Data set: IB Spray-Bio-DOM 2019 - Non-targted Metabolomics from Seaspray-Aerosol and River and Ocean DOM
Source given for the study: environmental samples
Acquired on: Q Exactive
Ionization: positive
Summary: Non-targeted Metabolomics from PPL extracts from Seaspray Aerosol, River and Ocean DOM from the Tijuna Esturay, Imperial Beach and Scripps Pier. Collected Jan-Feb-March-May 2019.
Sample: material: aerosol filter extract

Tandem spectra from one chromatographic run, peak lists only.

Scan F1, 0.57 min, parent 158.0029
78.997 8
97.008 38
106.992 45
116.962 3
125.003 100
134.972 3
148.018 3
158.003 2

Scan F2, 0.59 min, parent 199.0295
78.997 3
97.008 18
106.992 38
116.962 6
125.003 100
130.017 3
134.973 7
148.019 3
158.003 43
168.967 4
170.962 4
176.014 32
178.989 2
186.977 9
188.973 55
196.962 16

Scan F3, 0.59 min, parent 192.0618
82.014 3
86.993 3
100.024 13
105.003 7
105.963 4
106.966 2
110.009 8
118.035 5
128.019 100
146.030 22
151.035 5

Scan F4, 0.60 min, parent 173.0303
97.008 2
99.003 10
122.019 56
132.003 17
150.014 100
173.030 3

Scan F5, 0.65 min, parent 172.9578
87.092 3
97.008 3
99.003 10
114.092 2
122.019 55
132.004 14
149.941 4
150.014 100

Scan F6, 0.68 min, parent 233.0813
96.045 3
97.048 2
107.041 3
109.076 2
137.060 3
138.063 4
148.998 2
149.029 1
164.921 2
165.044 2
167.040 67
185.051 1
190.056 2
201.112 2
215.039 14
233.081 100

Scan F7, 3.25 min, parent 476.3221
91.054 22
119.086 24
150.128 100

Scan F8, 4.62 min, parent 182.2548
83.086 61
100.112 100

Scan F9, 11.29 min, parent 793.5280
85.076 100
131.082 18

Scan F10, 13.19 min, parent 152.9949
79.997 5
88.004 11
88.952 23
89.002 69
95.049 10
97.010 4
98.007 29
100.014 17
101.011 8
106.963 5
111.020 5
111.968 100
112.018 35
117.960 17
129.979 45
135.970 10
140.976 7
152.995 11

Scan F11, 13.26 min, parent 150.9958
77.999 22
87.004 100
96.009 4
99.014 4
110.020 22
113.964 55
131.974 29
